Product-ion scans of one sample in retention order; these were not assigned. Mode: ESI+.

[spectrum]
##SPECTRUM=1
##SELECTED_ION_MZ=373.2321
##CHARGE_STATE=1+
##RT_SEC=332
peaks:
90.9766  92, 184.0733  13, 327.2263  100, 328.2298  25, 373.2335  28

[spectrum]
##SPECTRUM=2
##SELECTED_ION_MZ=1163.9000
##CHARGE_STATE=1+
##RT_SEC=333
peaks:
71.0738  7, 86.0964  71, 146.9818  100, 184.0734  14, 652.6070  19,
653.6116  7, 654.6255  6

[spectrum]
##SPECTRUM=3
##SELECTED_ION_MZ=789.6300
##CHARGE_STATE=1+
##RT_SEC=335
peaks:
86.0964  10, 124.9998  5, 184.0733  100, 185.0769  21, 186.0777  9

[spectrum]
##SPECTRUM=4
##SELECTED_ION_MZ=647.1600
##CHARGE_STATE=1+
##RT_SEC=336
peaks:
73.0470  41, 91.0573  97, 93.0551  33, 184.0758  12, 227.0426  14,
237.0824  28, 238.0834  25, 239.0809  41, 240.0794  22, 264.2702  13,
287.0116  29, 288.0100  11, 301.0643  28, 302.0639  11, 357.0675  59,
358.0747  32, 359.0693  22, 647.1643  100

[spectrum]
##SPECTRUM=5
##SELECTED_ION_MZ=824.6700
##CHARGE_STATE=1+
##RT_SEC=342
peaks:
86.0964  20, 125.0000  7, 146.9816  10, 184.0734  100, 185.0770  7

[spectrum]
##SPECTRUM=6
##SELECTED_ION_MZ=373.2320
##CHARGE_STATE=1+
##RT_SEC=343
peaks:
90.9765  100, 91.0578  7, 117.9622  5, 327.2261  96, 328.2349  19,
333.2777  8

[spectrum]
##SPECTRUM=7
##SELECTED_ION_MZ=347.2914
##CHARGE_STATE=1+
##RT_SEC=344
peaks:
90.9777  2, 244.8196  3, 246.9438  3, 275.7777  3, 301.0814  3,
303.2295  5, 347.2917  100

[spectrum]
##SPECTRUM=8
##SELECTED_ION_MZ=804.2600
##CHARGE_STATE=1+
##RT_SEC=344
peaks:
86.0963  28, 146.9834  17, 184.0733  100, 185.0789  16

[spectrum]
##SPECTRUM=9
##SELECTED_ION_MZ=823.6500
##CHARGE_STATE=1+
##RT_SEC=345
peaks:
86.0963  19, 125.0013  5, 146.9837  15, 184.0733  100, 185.0795  5

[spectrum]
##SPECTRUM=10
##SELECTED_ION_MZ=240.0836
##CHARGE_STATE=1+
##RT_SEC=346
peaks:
64.9777  38, 87.0440  36, 90.9774  6, 158.0813  15, 158.9639  100,
172.0968  55, 173.1016  4

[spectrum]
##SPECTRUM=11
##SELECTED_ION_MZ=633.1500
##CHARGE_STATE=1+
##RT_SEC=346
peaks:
90.9771  14, 91.0582  27, 93.0548  5, 158.9658  7, 223.0655  5,
225.0647  5, 226.9522  5, 287.0084  6, 301.0641  7, 302.0650  4,
337.7379  5, 357.0746  22, 358.0713  14, 359.0697  8, 546.3723  4,
578.9641  4, 614.6269  5, 633.1503  100

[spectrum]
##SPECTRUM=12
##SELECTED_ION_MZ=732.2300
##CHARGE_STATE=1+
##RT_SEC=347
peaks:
91.0581  13, 184.0735  22, 237.0790  100, 238.0799  19, 299.0651  14,
355.0757  14, 359.0339  5, 429.0945  9

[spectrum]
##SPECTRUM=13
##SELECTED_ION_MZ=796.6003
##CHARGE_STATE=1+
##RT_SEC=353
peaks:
86.0964  12, 146.9837  16, 184.0734  100, 185.0794  5

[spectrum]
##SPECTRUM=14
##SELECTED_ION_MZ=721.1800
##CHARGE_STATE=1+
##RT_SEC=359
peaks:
73.0471  38, 91.0573  100, 93.0544  20, 184.0733  65, 237.0792  36,
238.0796  22, 239.0808  41, 287.0119  21, 300.0649  13, 301.0581  26,
357.0744  32, 358.0682  24, 359.0662  22, 361.0270  28, 362.0257  25,
363.0311  16, 431.0961  17, 721.1851  75

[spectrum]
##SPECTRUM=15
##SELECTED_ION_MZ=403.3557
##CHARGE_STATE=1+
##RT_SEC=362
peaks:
64.9780  9, 90.9766  100, 132.9885  4, 158.9639  60, 226.9511  23,
403.3556  59

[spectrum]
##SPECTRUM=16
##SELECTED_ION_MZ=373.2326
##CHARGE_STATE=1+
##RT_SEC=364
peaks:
90.9765  100, 225.9971  4, 327.2262  52, 328.2347  13, 373.2368  6

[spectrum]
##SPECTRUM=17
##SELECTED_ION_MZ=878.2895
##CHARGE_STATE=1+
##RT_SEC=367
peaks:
86.0974  24, 121.9657  4, 146.9817  54, 184.0736  100, 192.0244  5,
313.8402  5, 529.7747  6, 592.6074  6, 694.6578  6, 711.9188  5

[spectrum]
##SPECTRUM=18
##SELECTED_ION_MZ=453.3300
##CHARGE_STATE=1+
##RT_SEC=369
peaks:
59.0609  10, 64.9215  5, 80.9487  22, 82.9454  9, 87.8748  5,
90.9765  45, 95.0870  5, 134.1364  5, 148.9838  9, 158.9655  8,
169.1609  5, 181.9517  6, 187.0369  100, 216.9247  7, 241.2944  5,
266.9402  5, 295.0518  6, 413.2725  11

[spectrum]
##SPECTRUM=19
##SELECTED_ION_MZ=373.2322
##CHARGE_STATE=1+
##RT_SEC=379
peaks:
90.9766  100, 158.9657  5, 238.9120  6, 327.2255  56, 328.2329  8

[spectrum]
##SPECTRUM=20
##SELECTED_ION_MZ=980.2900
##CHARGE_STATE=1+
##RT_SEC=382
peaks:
59.0608  100, 60.0563  9, 73.0476  10, 91.0573  30, 167.0553  22,
221.0873  5, 225.0457  10, 239.0944  22, 240.0977  4, 299.0607  31,
300.0634  7, 344.9813  4, 355.0771  14, 359.0334  13, 429.0956  4

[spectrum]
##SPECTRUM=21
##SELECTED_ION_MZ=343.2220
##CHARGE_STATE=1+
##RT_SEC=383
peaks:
57.0758  6, 87.0443  8, 90.9774  29, 100.1369  7, 107.9667  45,
132.0463  7, 152.9830  6, 224.1768  7, 303.1588  10, 334.8147  7,
343.2217  100

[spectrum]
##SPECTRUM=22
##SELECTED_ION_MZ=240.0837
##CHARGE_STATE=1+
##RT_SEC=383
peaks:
64.9777  37, 87.0440  27, 90.9765  22, 158.0813  9, 158.9639  100,
172.0966  42, 173.1025  4

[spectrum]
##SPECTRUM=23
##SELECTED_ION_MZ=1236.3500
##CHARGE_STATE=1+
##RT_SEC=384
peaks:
73.0475  24, 91.0573  100, 167.0575  22, 225.0458  23, 237.0789  66,
238.0832  20, 239.0981  15, 285.0085  32, 286.0108  9, 299.0609  39,
300.0663  17, 301.0598  7, 355.0692  48, 356.0773  23, 357.0736  19,
359.0291  32, 429.0951  7, 430.0934  7

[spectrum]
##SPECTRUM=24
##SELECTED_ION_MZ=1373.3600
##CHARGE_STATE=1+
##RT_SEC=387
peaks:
73.0476  21, 91.0573  100, 167.0576  26, 285.0133  22, 299.0661  21,
300.0651  10, 301.0604  12, 355.0746  25, 356.0773  13, 357.0722  12,
358.0724  9, 359.0336  12, 360.0354  8, 361.0315  10, 431.0944  6,
605.9286  7, 988.7769  6, 1228.2777  8

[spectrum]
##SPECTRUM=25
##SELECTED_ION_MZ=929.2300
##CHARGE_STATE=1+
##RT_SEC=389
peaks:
73.0471  22, 91.0574  100, 92.0574  12, 93.0552  17, 114.0744  12,
167.0580  20, 285.0136  13, 287.0113  19, 299.0605  20, 301.0638  19,
355.0714  26, 356.0771  17, 357.0674  37, 358.0695  21, 359.0710  15,
360.0349  12, 361.0270  31, 362.0323  16

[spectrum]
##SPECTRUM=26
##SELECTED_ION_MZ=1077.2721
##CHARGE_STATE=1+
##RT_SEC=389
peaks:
73.0472  28, 91.0573  100, 167.0576  18, 285.0093  30, 286.0145  16,
287.0112  16, 299.0656  28, 300.0662  16, 301.0580  29, 355.0695  33,
356.0714  22, 357.0680  52, 358.0742  18, 359.0728  14, 361.0274  24,
371.1084  12, 373.1032  12, 431.0935  13

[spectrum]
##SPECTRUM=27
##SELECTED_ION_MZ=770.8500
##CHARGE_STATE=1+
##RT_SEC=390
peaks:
86.0969  5, 90.9766  60, 158.9642  60, 184.0736  76, 226.9312  10,
226.9514  100, 294.9415  6, 320.6566  4, 362.9296  5, 589.9816  4

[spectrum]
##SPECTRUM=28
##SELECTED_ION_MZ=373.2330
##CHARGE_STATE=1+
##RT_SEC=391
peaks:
80.8881  4, 90.9766  100, 216.9022  5, 232.8117  4, 327.2265  75,
328.2357  25, 373.2383  23

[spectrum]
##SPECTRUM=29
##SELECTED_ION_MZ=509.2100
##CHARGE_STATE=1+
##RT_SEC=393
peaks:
73.0291  7, 79.1001  5, 90.9766  90, 110.0416  6, 112.9070  6,
124.9609  6, 133.0878  7, 139.8926  6, 158.9660  11, 170.9648  7,
190.9910  6, 316.7784  7, 327.2267  100, 328.2340  9, 373.2330  54,
374.2433  7

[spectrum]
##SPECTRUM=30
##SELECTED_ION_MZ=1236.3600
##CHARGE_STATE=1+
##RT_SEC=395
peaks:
73.0477  34, 91.0573  100, 167.0578  32, 225.0457  22, 237.0791  77,
238.0835  22, 239.0983  19, 285.0088  43, 286.0122  9, 299.0611  48,
300.0659  10, 301.0616  7, 355.0699  61, 356.0769  31, 357.0728  10,
359.0351  36, 360.0321  9, 371.1095  10

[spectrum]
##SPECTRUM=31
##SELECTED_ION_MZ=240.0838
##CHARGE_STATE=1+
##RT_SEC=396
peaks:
64.9777  35, 87.0449  26, 90.9766  26, 158.0812  10, 158.9640  100,
172.0968  38

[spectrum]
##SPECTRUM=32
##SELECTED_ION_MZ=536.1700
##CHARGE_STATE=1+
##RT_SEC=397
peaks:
91.0573  25, 149.0470  16, 167.0557  39, 223.0658  6, 239.0979  10,
281.0551  12, 281.2984  5, 282.2832  14, 299.0609  100, 300.0620  32,
301.0636  12, 344.9810  6, 359.0339  10, 415.0421  11

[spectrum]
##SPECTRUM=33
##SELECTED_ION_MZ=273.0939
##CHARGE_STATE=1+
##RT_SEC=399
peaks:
62.9825  1, 83.9752  1, 87.0446  2, 90.9772  1, 118.9733  1,
150.1037  2, 233.0779  1, 260.7579  1, 273.0939  100

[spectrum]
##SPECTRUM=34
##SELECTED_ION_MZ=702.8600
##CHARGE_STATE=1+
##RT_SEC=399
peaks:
90.9766  54, 158.9640  56, 226.9307  6, 226.9514  100, 294.9432  9,
362.9345  9

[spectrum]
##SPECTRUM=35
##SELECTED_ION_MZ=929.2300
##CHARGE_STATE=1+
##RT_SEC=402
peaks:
73.0478  32, 91.0574  100, 149.0459  8, 167.0576  26, 225.0461  8,
279.2853  8, 285.0133  11, 286.0132  11, 287.0130  9, 299.0651  13,
301.0623  8, 355.0752  14, 356.0748  10, 357.0736  27, 358.0742  10,
361.0298  14, 431.0930  9, 717.1045  8

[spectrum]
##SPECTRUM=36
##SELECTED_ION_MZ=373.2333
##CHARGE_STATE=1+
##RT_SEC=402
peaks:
90.9767  100, 95.0865  4, 301.0971  4, 327.2263  78, 328.2350  23,
373.2372  27

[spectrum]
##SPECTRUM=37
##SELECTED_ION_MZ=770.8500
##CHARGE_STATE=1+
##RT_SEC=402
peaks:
90.9767  63, 158.9639  54, 184.0733  38, 226.9515  100, 294.9431  7,
333.2336  4, 362.9320  12

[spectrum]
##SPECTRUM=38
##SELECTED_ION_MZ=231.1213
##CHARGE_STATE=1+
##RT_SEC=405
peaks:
87.0441  100, 90.9773  9, 135.0047  7, 158.0822  4, 162.9976  26,
172.0969  63, 184.8920  8, 231.1252  28

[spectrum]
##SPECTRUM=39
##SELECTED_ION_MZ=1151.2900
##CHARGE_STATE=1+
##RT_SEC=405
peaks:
73.0476  23, 91.0573  100, 167.0578  19, 285.0135  20, 286.0124  12,
287.0113  19, 299.0609  33, 300.0658  16, 301.0610  13, 355.0757  24,
356.0714  30, 357.0748  27, 358.0735  9, 359.0345  15, 360.0355  17,
361.0325  22, 431.0943  16, 587.5594  19

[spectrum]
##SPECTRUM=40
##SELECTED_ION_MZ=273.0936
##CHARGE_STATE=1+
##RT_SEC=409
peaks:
87.0446  1, 90.9773  1, 106.0868  1, 150.1043  4, 164.0747  1,
233.0787  1, 256.2664  1, 273.0938  100

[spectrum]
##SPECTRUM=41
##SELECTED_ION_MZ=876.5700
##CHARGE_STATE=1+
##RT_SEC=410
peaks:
85.0879  7, 86.0973  34, 146.9820  100, 184.0734  94, 214.2692  7,
291.8289  8, 374.4501  8, 477.7212  8, 547.9244  8, 687.0517  10,
852.6350  9

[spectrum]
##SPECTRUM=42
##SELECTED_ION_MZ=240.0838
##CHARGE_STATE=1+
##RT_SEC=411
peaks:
64.9777  36, 87.0440  25, 90.9765  24, 158.0809  8, 158.9639  100,
172.0967  39, 173.1026  4

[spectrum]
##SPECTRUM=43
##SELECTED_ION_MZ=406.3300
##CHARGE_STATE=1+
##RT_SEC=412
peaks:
90.9772  9, 134.9953  8, 135.0028  48, 149.8289  8, 172.0996  8,
184.0760  28, 184.8915  28, 203.0687  29, 269.9267  7, 360.3240  84,
361.3315  28, 406.3309  100

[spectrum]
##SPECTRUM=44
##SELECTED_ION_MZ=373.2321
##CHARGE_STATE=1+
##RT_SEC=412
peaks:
90.9766  100, 158.9647  5, 164.1617  4, 170.9656  6, 213.2615  5,
222.9218  4, 260.8931  5, 303.0375  5, 327.2262  73, 328.2359  8

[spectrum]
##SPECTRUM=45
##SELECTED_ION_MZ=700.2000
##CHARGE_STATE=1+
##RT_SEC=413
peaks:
90.9772  9, 91.0581  25, 158.9665  5, 167.0575  5, 181.0726  5,
225.0452  6, 237.0795  100, 238.0832  26, 299.0645  7, 355.0737  9,
359.0356  24, 360.0349  6, 361.0336  5, 416.1943  5, 429.0927  6

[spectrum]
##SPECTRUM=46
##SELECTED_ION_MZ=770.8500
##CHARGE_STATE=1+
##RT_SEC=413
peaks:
59.0607  13, 90.9766  44, 158.9641  47, 184.0762  29, 226.9313  6,
226.9514  100, 294.9430  8, 362.9322  11

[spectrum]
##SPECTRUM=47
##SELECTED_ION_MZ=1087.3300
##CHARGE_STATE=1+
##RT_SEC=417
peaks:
73.0476  27, 91.0573  100, 167.0568  14, 225.0453  8, 237.0830  62,
238.0830  9, 239.0974  11, 253.2557  9, 285.0128  27, 287.0133  7,
299.0663  44, 355.0703  55, 356.0724  13, 356.2954  8, 359.0336  31,
360.0348  7, 429.0974  12, 1016.7469  8

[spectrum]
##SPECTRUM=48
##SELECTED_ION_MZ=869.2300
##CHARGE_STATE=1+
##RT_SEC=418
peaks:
73.0470  21, 90.9765  20, 91.0572  100, 93.0548  19, 167.0579  19,
226.9510  35, 237.0793  43, 238.0834  22, 239.0802  29, 285.0135  18,
287.0120  23, 299.0657  27, 300.0659  18, 301.0637  28, 355.0707  23,
356.0714  27, 357.0671  34, 358.0742  19

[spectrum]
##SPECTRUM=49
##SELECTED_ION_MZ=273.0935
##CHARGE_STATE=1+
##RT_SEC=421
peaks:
87.0445  2, 90.9772  2, 135.1332  1, 150.1037  2, 195.1381  1,
205.0464  1, 233.0796  2, 249.9996  1, 273.0937  100

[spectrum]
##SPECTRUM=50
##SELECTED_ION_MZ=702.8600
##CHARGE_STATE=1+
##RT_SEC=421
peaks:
90.9765  65, 158.9640  60, 226.9313  6, 226.9513  100, 294.9423  9,
362.9260  11

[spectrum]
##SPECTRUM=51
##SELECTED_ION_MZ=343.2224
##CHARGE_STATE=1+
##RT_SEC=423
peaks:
62.9037  5, 83.0113  6, 87.0448  13, 90.9774  32, 107.9676  14,
222.0401  7, 264.1092  6, 299.1958  12, 303.1583  7, 303.1944  7,
343.2230  100

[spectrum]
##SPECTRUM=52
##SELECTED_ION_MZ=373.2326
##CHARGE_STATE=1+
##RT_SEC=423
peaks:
90.9766  100, 242.9770  4, 327.2267  67, 328.2348  20, 329.2462  4

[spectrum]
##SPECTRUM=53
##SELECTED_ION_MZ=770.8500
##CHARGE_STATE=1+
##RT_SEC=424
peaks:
90.9765  44, 158.9639  51, 184.0735  27, 226.9312  5, 226.9513  100,
294.9418  8, 362.9322  10

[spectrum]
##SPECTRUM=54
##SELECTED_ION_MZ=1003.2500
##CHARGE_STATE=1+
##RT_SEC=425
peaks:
73.0469  23, 91.0573  100, 93.0543  13, 167.0575  16, 225.0461  10,
285.0083  19, 286.0089  15, 287.0058  18, 299.0610  23, 300.0674  14,
301.0584  19, 355.0758  12, 356.0693  13, 357.0672  28, 358.0743  12,
359.0329  11, 360.0357  13, 361.0327  20

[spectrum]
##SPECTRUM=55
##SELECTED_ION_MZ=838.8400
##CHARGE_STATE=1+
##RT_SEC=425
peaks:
73.0291  6, 86.0969  4, 90.9765  50, 158.9639  62, 184.0735  35,
226.9513  100, 294.9416  11, 362.9313  14

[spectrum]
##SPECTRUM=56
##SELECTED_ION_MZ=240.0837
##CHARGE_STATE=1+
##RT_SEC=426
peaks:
64.9777  40, 87.0440  25, 90.9766  22, 158.0832  7, 158.9639  100,
172.0966  35, 240.0877  5

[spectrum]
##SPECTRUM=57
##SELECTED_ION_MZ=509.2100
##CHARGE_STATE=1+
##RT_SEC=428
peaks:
52.9603  5, 89.0605  12, 90.9765  100, 133.0875  7, 180.8088  6,
181.0183  6, 266.9671  8, 327.2256  69, 328.2332  13, 373.2321  67,
374.2431  27

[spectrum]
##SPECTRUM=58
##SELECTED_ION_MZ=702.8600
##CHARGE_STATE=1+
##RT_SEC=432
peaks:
90.9765  60, 158.9640  63, 226.9312  5, 226.9512  100, 294.9381  10,
362.9267  9

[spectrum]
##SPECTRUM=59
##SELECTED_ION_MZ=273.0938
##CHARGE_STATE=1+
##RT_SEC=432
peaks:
80.9006  1, 88.0763  1, 90.9774  1, 118.9739  1, 150.1042  3,
178.8436  1, 233.0793  2, 273.0937  100

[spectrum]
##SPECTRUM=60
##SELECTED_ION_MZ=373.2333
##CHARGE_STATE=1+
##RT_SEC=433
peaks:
90.9765  100, 170.9666  8, 327.2260  82, 328.2348  25, 373.2384  24

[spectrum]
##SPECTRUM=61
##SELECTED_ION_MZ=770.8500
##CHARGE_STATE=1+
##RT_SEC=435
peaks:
90.9765  58, 158.9639  59, 184.0732  24, 226.9312  5, 226.9514  100,
294.9430  10, 362.9330  15

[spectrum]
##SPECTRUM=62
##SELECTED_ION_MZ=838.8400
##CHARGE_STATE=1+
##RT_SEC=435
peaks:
90.9765  47, 158.9640  54, 184.0613  4, 184.0761  20, 226.9513  100,
294.9439  11, 362.9326  6

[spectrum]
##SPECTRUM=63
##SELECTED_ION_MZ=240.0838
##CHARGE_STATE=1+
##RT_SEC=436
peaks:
64.9777  35, 87.0440  24, 90.9766  20, 158.0813  10, 158.9640  100,
172.0967  44, 173.1028  4

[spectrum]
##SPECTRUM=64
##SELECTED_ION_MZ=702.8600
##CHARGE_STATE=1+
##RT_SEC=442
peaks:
90.9765  73, 158.9639  69, 226.9513  100, 227.9579  5, 294.9387  9,
362.9265  11

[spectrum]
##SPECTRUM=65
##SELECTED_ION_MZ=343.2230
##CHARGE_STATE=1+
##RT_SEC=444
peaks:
55.9261  4, 87.0446  12, 90.9774  30, 107.9677  26, 115.1282  6,
117.9272  6, 299.1991  12, 312.7318  6, 343.2223  100

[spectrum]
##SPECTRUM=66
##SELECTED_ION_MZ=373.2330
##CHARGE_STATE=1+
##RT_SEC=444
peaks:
90.9765  100, 170.9649  4, 327.2265  78, 328.2296  24, 373.2384  21

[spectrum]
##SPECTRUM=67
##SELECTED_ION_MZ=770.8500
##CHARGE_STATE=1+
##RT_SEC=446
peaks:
90.9765  50, 158.9639  50, 184.0736  22, 226.9312  5, 226.9513  100,
294.9424  9, 362.9265  14

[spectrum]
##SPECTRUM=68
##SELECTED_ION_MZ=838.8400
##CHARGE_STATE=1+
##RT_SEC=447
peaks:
90.9765  50, 158.9661  62, 184.0737  32, 226.9511  100, 294.9428  5,
362.9327  16, 430.9185  6

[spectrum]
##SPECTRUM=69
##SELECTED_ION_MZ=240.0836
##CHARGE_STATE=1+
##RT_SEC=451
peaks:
57.0707  4, 64.9777  40, 87.0440  44, 90.9765  16, 158.0811  15,
158.9639  100, 172.0966  63, 173.1029  6, 240.0835  6

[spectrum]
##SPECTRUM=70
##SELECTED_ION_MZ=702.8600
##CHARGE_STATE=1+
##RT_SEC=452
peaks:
90.9765  71, 158.9638  70, 226.9312  5, 226.9512  100, 294.9434  9,
362.9269  14

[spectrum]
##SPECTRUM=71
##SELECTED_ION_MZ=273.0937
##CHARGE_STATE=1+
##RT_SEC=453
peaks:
62.9824  1, 87.0447  2, 90.9774  1, 148.9841  1, 150.1042  4,
233.0782  2, 273.0937  100

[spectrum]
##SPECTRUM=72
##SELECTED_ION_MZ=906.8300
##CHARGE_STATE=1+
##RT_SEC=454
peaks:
90.9765  34, 124.0584  5, 158.9662  49, 197.1068  5, 226.9511  100,
294.9431  6, 362.9300  11, 430.9167  7, 654.1603  6

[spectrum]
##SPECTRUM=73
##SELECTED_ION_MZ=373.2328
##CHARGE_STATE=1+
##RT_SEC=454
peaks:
90.9766  100, 210.7563  5, 327.2263  83, 328.2349  21, 373.2380  26

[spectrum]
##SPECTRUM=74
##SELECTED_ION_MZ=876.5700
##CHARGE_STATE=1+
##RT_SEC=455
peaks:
86.0965  12, 146.9817  22, 184.0733  14, 237.0573  6, 237.0790  100

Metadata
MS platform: Q Exactive
Preparation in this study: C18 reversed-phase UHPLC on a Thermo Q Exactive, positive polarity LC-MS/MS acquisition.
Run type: pooled QC
Method: C18 RP-UHPLC, positive mode, Q Exactive
Study: ONR HumanStudy
Keywords: Sleep
